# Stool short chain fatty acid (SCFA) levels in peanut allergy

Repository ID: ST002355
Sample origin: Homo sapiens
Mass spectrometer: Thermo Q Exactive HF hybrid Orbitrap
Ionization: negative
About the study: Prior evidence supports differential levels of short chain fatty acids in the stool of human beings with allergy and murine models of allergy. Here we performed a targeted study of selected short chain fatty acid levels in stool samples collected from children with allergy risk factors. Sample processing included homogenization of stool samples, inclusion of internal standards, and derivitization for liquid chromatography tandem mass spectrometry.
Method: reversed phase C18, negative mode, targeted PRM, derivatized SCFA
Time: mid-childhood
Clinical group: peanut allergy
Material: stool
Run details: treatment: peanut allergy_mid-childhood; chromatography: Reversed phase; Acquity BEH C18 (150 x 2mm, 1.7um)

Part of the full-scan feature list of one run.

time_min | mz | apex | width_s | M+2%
5.75 | 178.058 | 1.8e4 | 3 | -
5.75 | 291.956 | 1.7e4 | 7 | -
5.75 | 322.905 | 1.7e4 | 5 | -
5.75 | 196.344 | 1.6e4 | 3 | -
5.75 | 471.957 | 1.5e4 | 6 | -
5.75 | 157.050 | 1.6e4 | 5 | -
5.75 | 241.066 | 1.6e4 | 4 | -
5.75 | 181.016 | 1.5e4 | 12 | -
5.76 | 266.067 | 2.8e4 | 8 | -
5.76 | 161.035 | 2.6e4 | 3 | -
5.76 | 295.983 | 2.1e4 | 5 | -
5.76 | 331.092 | 2.1e4 | 3 | -
5.77 | 401.926 | 1.4e4 | 68 | -
5.78 | 174.914 | 2.3e4 | 10 | -
5.78 | 232.990 | 1.9e4 | 5 | -
5.78 | 354.958 | 1.5e4 | 4 | -
5.78 | 413.890 | 1.4e4 | 31 | -
5.78 | 259.066 | 1.2e4 | 1 | -
5.78 | 165.019 | 1.2e4 | 12 | -
5.78 | 200.166 | 1.4e4 | 3 | -
5.78 | 156.987 | 9.5e3 | 4 | -
5.78 | 396.882 | 1.2e4 | 3 | -
5.78 | 250.145 | 1.2e4 | 66 | -
5.78 | 324.859 | 1.1e4 | 38 | -
5.79 | 248.887 | 2.0e4 | 32 | -
5.79 | 166.907 | 1.9e4 | 4 | -
5.79 | 282.950 | 1.4e4 | 36 | -
5.79 | 424.819 | 1.3e4 | 4 | -
5.79 | 197.812 | 1.1e4 | 4 | -
5.79 | 311.935 | 2.9e4 | 168 | -
5.79 | 488.830 | 1.8e4 | 24 | -
5.79 | 316.875 | 1.5e4 | 4 | -
5.79 | 339.911 | 1.4e4 | 2 | -
5.79 | 425.099 | 1.3e4 | 2 | -
5.79 | 182.896 | 1.2e4 | 61 | -
5.79 | 488.895 | 1.0e4 | 3 | -
5.79 | 160.892 | 1.0e4 | 18 | -
5.80 | 215.010 | 2.7e4 | 3 | -
5.80 | 200.933 | 1.9e4 | 33 | -
5.80 | 199.899 | 1.9e4 | 2 | -
5.80 | 337.890 | 1.8e4 | 67 | -
5.80 | 327.974 | 1.7e4 | 68 | -
5.80 | 369.906 | 1.4e4 | 28 | -
5.80 | 293.954 | 1.1e4 | 3 | -
5.80 | 385.940 | 1.0e4 | 12 | -
5.80 | 184.890 | 6.5e3 | 2 | -
5.81 | 174.997 | 2.5e4 | 7 | -
5.81 | 209.935 | 1.8e4 | 69 | -
5.81 | 159.893 | 1.4e4 | 4 | -
5.81 | 181.016 | 1.2e4 | 4 | -
5.81 | 199.002 | 1.1e4 | 3 | -
5.81 | 219.931 | 1.1e4 | 1 | -
5.81 | 417.926 | 9.1e3 | 10 | -
5.81 | 301.031 | 8.6e3 | 4 | -
5.81 | 207.985 | 8.4e3 | 3 | -
5.81 | 182.946 | 7.9e3 | 13 | -
5.81 | 161.893 | 5.9e3 | 2 | -
5.81 | 224.921 | 1.8e4 | 67 | -
5.81 | 395.909 | 1.7e4 | 78 | -
5.81 | 223.902 | 1.1e4 | 2 | -
5.81 | 229.937 | 9.4e3 | 5 | -
5.81 | 384.863 | 7.7e3 | 5 | -
5.81 | 240.925 | 6.6e3 | 4 | -
5.81 | 186.934 | 6.1e3 | 3 | -
5.81 | 173.118 | 6.0e3 | 9 | -
5.82 | 221.903 | 1.2e4 | 2 | -
5.82 | 342.948 | 1.0e4 | 2 | -
5.82 | 241.892 | 8.6e3 | 62 | -
5.82 | 438.875 | 8.4e3 | 64 | -
5.82 | 318.922 | 8.4e3 | 2 | -
5.82 | 196.922 | 8.2e3 | 63 | -
5.82 | 402.899 | 7.6e3 | 6 | -
5.82 | 363.889 | 6.8e3 | 9 | -
5.82 | 411.855 | 6.2e3 | 26 | -
5.82 | 261.851 | 5.4e3 | 3 | -
5.82 | 401.171 | 2.6e4 | 2 | -
5.82 | 292.946 | 2.1e4 | 8 | -
5.82 | 154.918 | 2.0e4 | 17 | -
5.82 | 288.954 | 1.4e4 | 55 | -
5.82 | 375.844 | 1.3e4 | 14 | -
5.82 | 388.892 | 1.3e4 | 2 | -
5.82 | 367.907 | 1.2e4 | 42 | -
5.82 | 165.055 | 1.1e4 | 3 | -
5.82 | 202.961 | 1.1e4 | 4 | -
5.82 | 286.913 | 1.0e4 | 8 | -
5.82 | 191.107 | 9.7e3 | 12 | -
5.82 | 273.924 | 9.1e3 | 12 | -
5.82 | 166.943 | 6.4e3 | 37 | -
5.82 | 356.831 | 1.6e4 | 37 | -
5.82 | 316.888 | 1.5e4 | 4 | -
5.82 | 309.871 | 1.4e4 | 29 | -
5.82 | 256.921 | 1.3e4 | 18 | -
5.82 | 187.941 | 1.3e4 | 7 | -
5.82 | 447.177 | 1.1e4 | 2 | -
5.82 | 495.847 | 1.0e4 | 29 | -
5.82 | 309.857 | 9.8e3 | 58 | -
5.82 | 363.870 | 9.5e3 | 9 | -
5.82 | 415.867 | 9.3e3 | 13 | -
5.82 | 296.891 | 9.3e3 | 4 | -
5.82 | 443.832 | 8.7e3 | 16 | -
5.82 | 249.905 | 8.1e3 | 6 | -
5.82 | 421.843 | 7.7e3 | 3 | -
5.82 | 458.863 | 7.7e3 | 38 | -
5.82 | 249.031 | 6.3e3 | 9 | -
5.82 | 236.912 | 6.2e3 | 6 | -
5.82 | 345.865 | 5.6e3 | 7 | -
5.83 | 307.891 | 1.8e4 | 68 | -
5.83 | 275.907 | 1.1e4 | 64 | -
5.83 | 324.943 | 6.1e3 | 1 | -
5.83 | 168.920 | 7.5e3 | 8 | -
5.83 | 416.848 | 7.0e3 | 3 | -
5.83 | 225.062 | 5.8e3 | 4 | -
5.84 | 182.921 | 2.8e4 | 3 | -
5.84 | 250.047 | 1.2e4 | 4 | -
5.84 | 350.859 | 8.6e3 | 21 | -
5.84 | 174.915 | 2.4e4 | 4 | -
5.84 | 235.863 | 1.3e4 | 8 | -
5.84 | 183.913 | 8.4e3 | 3 | -
5.84 | 339.909 | 7.3e3 | 14 | -
5.84 | 295.882 | 6.8e3 | 2 | -
5.84 | 317.893 | 6.7e3 | 2 | -
5.84 | 300.932 | 5.9e3 | 14 | -
5.84 | 301.878 | 5.4e3 | 5 | -
5.85 | 343.894 | 7.6e3 | 62 | -
5.85 | 267.887 | 6.4e3 | 53 | -
5.86 | 279.955 | 1.4e4 | 56 | -
5.86 | 245.161 | 1.2e4 | 8 | -
5.86 | 365.890 | 9.9e3 | 4 | -
5.86 | 187.888 | 7.6e3 | 6 | -
5.86 | 323.910 | 6.8e3 | 4 | -
5.86 | 464.879 | 6.4e3 | 14 | -
5.86 | 209.919 | 6.0e3 | 10 | -
5.86 | 187.873 | 6.0e3 | 19 | -
5.86 | 215.926 | 6.0e3 | 7 | -
5.86 | 226.901 | 5.0e3 | 3 | -
5.86 | 199.899 | 1.1e4 | 2 | -
5.86 | 269.907 | 9.5e3 | 12 | -
5.86 | 456.879 | 5.1e3 | 2 | -
5.86 | 380.923 | 5.0e3 | 9 | -
5.87 | 403.879 | 1.6e4 | 44 | -
5.87 | 366.888 | 6.0e3 | 2 | -
5.87 | 294.886 | 1.2e4 | 64 | -
5.87 | 376.904 | 6.3e3 | 4 | -
5.87 | 355.894 | 5.9e3 | 10 | -
5.87 | 180.931 | 7.6e3 | 2 | -
5.87 | 158.014 | 6.8e3 | 16 | -
5.87 | 259.920 | 6.4e3 | 8 | -
5.87 | 237.898 | 6.0e3 | 10 | -
5.87 | 218.963 | 5.7e3 | 2 | -
5.87 | 155.045 | 5.5e3 | 4 | -
5.87 | 475.860 | 5.0e3 | 2 | -
5.88 | 301.935 | 9.0e3 | 58 | -
5.88 | 408.153 | 6.5e3 | 2 | -
5.88 | 290.073 | 9.5e3 | 4 | -
5.88 | 392.870 | 5.6e3 | 5 | -
5.88 | 363.877 | 5.5e3 | 2 | -
5.89 | 288.076 | 3.1e4 | 3 | -
5.89 | 320.087 | 1.7e4 | 3 | -
5.89 | 276.980 | 5.4e3 | 3 | -
5.89 | 199.899 | 1.0e4 | 2 | -
5.89 | 192.932 | 6.1e3 | 11 | -
5.90 | 366.092 | 1.3e4 | 4 | -
5.90 | 365.890 | 1.1e4 | 15 | -
5.90 | 174.997 | 2.4e4 | 14 | -
5.90 | 235.990 | 1.4e4 | 14 | -
5.90 | 169.050 | 7.3e3 | 18 | -
5.91 | 181.016 | 1.2e4 | 15 | -
5.91 | 207.984 | 6.8e3 | 14 | -
5.91 | 193.926 | 5.9e3 | 12 | -
5.91 | 232.764 | 5.6e3 | 2 | -
5.91 | 282.880 | 5.6e3 | 9 | -
5.91 | 380.141 | 5.4e3 | 1 | -
5.91 | 255.951 | 1.5e4 | 64 | -
5.91 | 181.937 | 1.2e4 | 16 | -
5.91 | 199.899 | 1.2e4 | 2 | -
5.91 | 247.963 | 8.1e3 | 9 | -
5.91 | 291.866 | 5.8e3 | 11 | -
5.91 | 168.906 | 6.3e3 | 7 | -
5.91 | 355.127 | 5.8e3 | 3 | -
5.91 | 434.874 | 5.8e3 | 3 | -
5.91 | 166.014 | 5.3e3 | 8 | -
5.92 | 401.132 | 1.4e4 | 5 | -
5.92 | 180.813 | 9.2e3 | 22 | -
5.93 | 377.844 | 6.4e3 | 4 | -
5.93 | 288.901 | 5.6e3 | 2 | -
5.93 | 342.825 | 5.2e3 | 11 | -
5.94 | 340.098 | 6.9e3 | 3 | -
5.94 | 178.994 | 5.9e3 | 4 | -
5.94 | 237.956 | 5.5e3 | 7 | -
5.94 | 216.937 | 5.2e3 | 3 | -
5.95 | 387.096 | 1.2e4 | 4 | -
5.95 | 294.093 | 1.1e4 | 3 | -
5.95 | 199.899 | 9.8e3 | 2 | -
5.95 | 357.089 | 6.4e3 | 3 | -
5.95 | 263.890 | 5.7e3 | 3 | -
5.95 | 187.888 | 5.6e3 | 29 | -
5.95 | 235.963 | 5.5e3 | 7 | -
5.95 | 291.074 | 1.3e4 | 3 | -
5.95 | 250.047 | 1.0e4 | 3 | -
5.95 | 469.914 | 6.5e3 | 14 | -
5.96 | 189.132 | 2.5e4 | 4 | -
5.96 | 207.837 | 1.4e4 | 63 | -
5.96 | 354.070 | 7.6e3 | 3 | -
5.96 | 404.086 | 7.5e3 | 3 | -
5.96 | 300.920 | 6.5e3 | 27 | -
5.96 | 324.909 | 5.4e3 | 6 | -
5.96 | 163.039 | 5.3e3 | 10 | -
5.96 | 155.046 | 5.2e3 | 2 | -
5.96 | 409.078 | 5.6e3 | 2 | -
5.96 | 171.019 | 5.3e3 | 4 | -
5.96 | 344.980 | 5.2e3 | 1 | -
5.97 | 265.890 | 1.7e4 | 67 | -
5.97 | 221.104 | 9.6e3 | 3 | -
5.97 | 337.080 | 8.7e3 | 3 | -
5.97 | 392.847 | 7.4e3 | 8 | -
5.97 | 354.898 | 5.3e3 | 6 | -
5.97 | 200.998 | 2.2e4 | 5 | -
5.97 | 282.954 | 9.3e3 | 64 | -
5.97 | 277.095 | 6.9e3 | 8 | -
5.98 | 174.914 | 2.4e4 | 4 | -
5.98 | 235.861 | 1.3e4 | 7 | -
5.98 | 180.929 | 1.1e4 | 7 | -
5.98 | 265.851 | 8.4e3 | 18 | -
5.98 | 400.910 | 6.5e3 | 14 | -
5.98 | 194.966 | 6.4e3 | 6 | -
5.98 | 154.928 | 5.8e3 | 30 | -
5.98 | 290.874 | 5.5e3 | 5 | -
5.98 | 164.895 | 5.0e3 | 2 | -
5.98 | 377.858 | 5.4e3 | 17 | -
5.98 | 161.893 | 5.0e3 | 3 | -
5.99 | 369.922 | 5.1e3 | 9 | -
5.99 | 356.941 | 8.2e3 | 38 | -
5.99 | 187.934 | 7.5e3 | 14 | -
5.99 | 447.910 | 6.4e3 | 18 | -
6.00 | 154.990 | 1.6e4 | 136 | -
6.00 | 199.899 | 1.1e4 | 3 | -
6.00 | 492.807 | 6.5e3 | 5 | -
6.00 | 222.906 | 5.7e3 | 10 | -
6.00 | 166.926 | 2.4e4 | 58 | -
6.00 | 237.956 | 5.5e3 | 39 | -
6.01 | 184.918 | 1.2e4 | 60 | -
6.01 | 360.132 | 9.8e3 | 2 | -
6.01 | 284.932 | 6.0e3 | 18 | -
6.01 | 247.924 | 2.8e4 | 130 | -
6.01 | 215.010 | 2.4e4 | 2 | -
6.01 | 174.916 | 1.6e4 | 3 | -
6.01 | 166.014 | 5.6e3 | 2 | -
6.01 | 281.855 | 5.2e3 | 3 | -
6.01 | 186.934 | 5.1e3 | 10 | -
6.02 | 214.892 | 1.8e4 | 65 | -
6.02 | 224.913 | 8.6e3 | 62 | -
6.02 | 348.088 | 7.6e3 | 5 | -
6.02 | 168.920 | 6.5e3 | 51 | -
6.02 | 295.906 | 5.7e3 | 24 | -
6.02 | 421.843 | 5.7e3 | 11 | -
6.02 | 178.994 | 5.4e3 | 9 | -
6.02 | 348.860 | 5.1e3 | 24 | -
6.02 | 271.902 | 5.1e3 | 10 | -
6.03 | 239.129 | 1.0e4 | 9 | -
6.03 | 171.102 | 9.1e3 | 15 | -
6.04 | 199.899 | 1.3e4 | 2 | -
6.04 | 466.070 | 8.8e3 | 5 | -
6.04 | 406.138 | 7.0e3 | 4 | -
6.04 | 173.118 | 6.7e3 | 24 | -
6.04 | 169.086 | 5.7e3 | 3 | -
6.04 | 294.915 | 5.1e3 | 10 | -
6.04 | 363.876 | 5.0e3 | 4 | -
6.04 | 182.921 | 2.8e4 | 24 | -
6.04 | 209.919 | 6.7e3 | 25 | -
6.04 | 354.896 | 5.7e3 | 3 | -
6.05 | 383.007 | 7.4e3 | 5 | -
6.05 | 460.053 | 5.1e3 | 3 | -
6.05 | 265.131 | 1.8e4 | 2 | -
6.05 | 336.168 | 1.1e4 | 2 | -
6.05 | 230.900 | 6.5e3 | 18 | -
6.05 | 287.913 | 5.7e3 | 19 | -
6.05 | 232.764 | 5.2e3 | 5 | -
6.05 | 189.132 | 1.1e4 | 3 | -
6.05 | 249.919 | 8.6e3 | 63 | -
6.05 | 416.848 | 5.3e3 | 12 | -
6.05 | 249.905 | 5.2e3 | 4 | -
6.06 | 352.077 | 6.2e3 | 3 | -
6.06 | 342.825 | 5.9e3 | 3 | -
6.06 | 320.891 | 5.2e3 | 4 | -
6.06 | 481.878 | 5.1e3 | 10 | -
6.06 | 293.885 | 1.6e4 | 64 | -
6.06 | 308.907 | 5.1e3 | 14 | -
6.07 | 401.883 | 5.6e3 | 5 | -
6.07 | 199.899 | 1.2e4 | 3 | -
6.07 | 493.269 | 1.2e4 | 3 | -
6.07 | 240.994 | 1.0e4 | 3 | -
6.07 | 310.858 | 6.6e3 | 5 | -
6.08 | 287.906 | 1.1e4 | 28 | -
6.08 | 261.135 | 8.7e3 | 28 | -
6.08 | 489.830 | 8.3e3 | 23 | -
6.08 | 261.893 | 6.4e3 | 20 | -
6.08 | 314.082 | 5.7e3 | 2 | -
6.09 | 153.996 | 1.5e4 | 3 | -
6.09 | 174.998 | 1.5e4 | 3 | -
6.09 | 166.014 | 5.5e3 | 4 | -
6.09 | 322.153 | 1.8e4 | 3 | -
6.09 | 334.066 | 1.4e4 | 3 | -
6.09 | 168.923 | 1.2e4 | 58 | -
6.09 | 181.017 | 7.2e3 | 2 | -
6.09 | 278.971 | 7.0e3 | 63 | -
6.09 | 301.942 | 5.7e3 | 3 | -
6.10 | 244.940 | 8.6e3 | 38 | -
6.10 | 307.105 | 2.0e4 | 3 | -
6.10 | 276.923 | 5.4e3 | 16 | -
6.10 | 228.994 | 5.0e3 | 4 | -
6.11 | 193.926 | 5.7e3 | 6 | -
6.11 | 375.093 | 4.9e3 | 2 | -
6.11 | 355.894 | 6.3e3 | 11 | -
6.11 | 324.909 | 5.5e3 | 2 | -
6.12 | 174.996 | 2.4e4 | 6 | -
6.12 | 174.916 | 1.1e4 | 2 | -
6.12 | 384.876 | 7.0e3 | 51 | -
6.12 | 423.844 | 5.8e3 | 3 | -
6.12 | 318.875 | 5.8e3 | 4 | -
6.12 | 232.764 | 5.6e3 | 7 | -
6.12 | 290.874 | 5.3e3 | 10 | -
6.12 | 377.844 | 5.2e3 | 11 | -
6.12 | 416.143 | 1.5e4 | 3 | -
6.12 | 235.990 | 1.3e4 | 7 | -
6.12 | 181.015 | 1.2e4 | 7 | -
6.12 | 199.899 | 9.2e3 | 2 | -
6.12 | 218.970 | 8.3e3 | 19 | -
6.12 | 384.863 | 5.5e3 | 13 | -
6.13 | 204.966 | 1.3e4 | 60 | -
6.13 | 389.124 | 1.3e4 | 3 | -
6.13 | 421.135 | 9.8e3 | 2 | -
6.13 | 252.099 | 7.4e3 | 4 | -
6.13 | 198.922 | 6.5e3 | 37 | -
6.13 | 288.915 | 6.4e3 | 11 | -
6.13 | 249.030 | 5.0e3 | 3 | -
6.13 | 351.901 | 8.7e3 | 18 | -
6.13 | 380.158 | 7.1e3 | 3 | -
6.13 | 192.932 | 6.5e3 | 32 | -
6.13 | 369.922 | 5.9e3 | 7 | -
6.13 | 153.981 | 5.0e3 | 4 | -
6.14 | 382.220 | 1.5e4 | 2 | -
6.14 | 186.934 | 5.2e3 | 7 | -
6.14 | 382.156 | 5.0e3 | 2 | -
6.14 | 199.899 | 1.2e4 | 3 | -
6.14 | 179.034 | 5.6e3 | 9 | -
6.14 | 354.897 | 5.5e3 | 6 | -
6.14 | 235.963 | 5.2e3 | 7 | -
6.14 | 156.915 | 5.1e3 | 4 | -
6.15 | 191.145 | 7.4e3 | 3 | -
6.15 | 332.933 | 5.2e3 | 4 | -
6.15 | 155.873 | 6.5e3 | 54 | -
6.15 | 380.924 | 6.0e3 | 4 | -
6.16 | 399.921 | 1.7e4 | 66 | -
6.16 | 222.984 | 8.6e3 | 32 | -
6.16 | 334.881 | 5.8e3 | 21 | -
6.16 | 209.834 | 5.0e3 | 3 | -
6.16 | 171.940 | 5.3e3 | 5 | -
6.17 | 178.994 | 5.4e3 | 8 | -
6.17 | 240.925 | 5.0e3 | 1 | -
6.17 | 172.982 | 7.7e3 | 13 | -
6.18 | 183.913 | 6.9e3 | 15 | -
6.18 | 171.019 | 6.0e3 | 16 | -
6.18 | 373.256 | 5.3e3 | 2 | -
6.18 | 206.057 | 2.2e4 | 3 | -
6.18 | 412.098 | 1.2e4 | 3 | -
6.18 | 334.082 | 1.0e4 | 3 | -
6.18 | 406.138 | 7.0e3 | 2 | -
6.18 | 216.937 | 6.2e3 | 7 | -
6.18 | 271.902 | 5.3e3 | 5 | -
6.19 | 298.105 | 1.2e4 | 3 | -
6.19 | 361.101 | 1.0e4 | 3 | -
6.19 | 325.863 | 8.7e3 | 3 | -
6.19 | 441.893 | 6.4e3 | 14 | -
6.19 | 325.902 | 1.9e4 | 65 | -
6.19 | 327.898 | 7.9e3 | 46 | -
6.19 | 188.887 | 6.1e3 | 35 | -
6.19 | 155.045 | 5.9e3 | 25 | -
6.20 | 199.899 | 1.3e4 | 7 | -
6.20 | 406.092 | 6.2e3 | 2 | -
6.20 | 295.051 | 1.7e4 | 3 | -
6.20 | 407.206 | 1.3e4 | 3 | -
6.20 | 241.102 | 1.3e4 | 3 | -
6.20 | 315.864 | 6.8e3 | 44 | -
6.20 | 389.102 | 6.7e3 | 2 | -
6.20 | 239.054 | 5.5e3 | 10 | -
6.20 | 352.163 | 1.2e4 | 2 | -
6.20 | 193.932 | 6.2e3 | 9 | -
6.20 | 423.844 | 5.2e3 | 9 | -
6.20 | 210.930 | 5.0e3 | 7 | -
6.21 | 174.914 | 2.3e4 | 16 | -
6.21 | 180.929 | 1.2e4 | 16 | -
6.21 | 238.083 | 1.0e4 | 3 | -
6.21 | 160.915 | 5.2e3 | 5 | -
6.21 | 248.891 | 5.0e3 | 5 | -
6.21 | 219.931 | 7.8e3 | 62 | -
6.21 | 259.920 | 6.7e3 | 47 | -
6.22 | 235.861 | 1.3e4 | 10 | -
6.22 | 324.943 | 6.7e3 | 28 | -
6.22 | 392.870 | 6.4e3 | 54 | -
6.22 | 267.848 | 5.9e3 | 27 | -
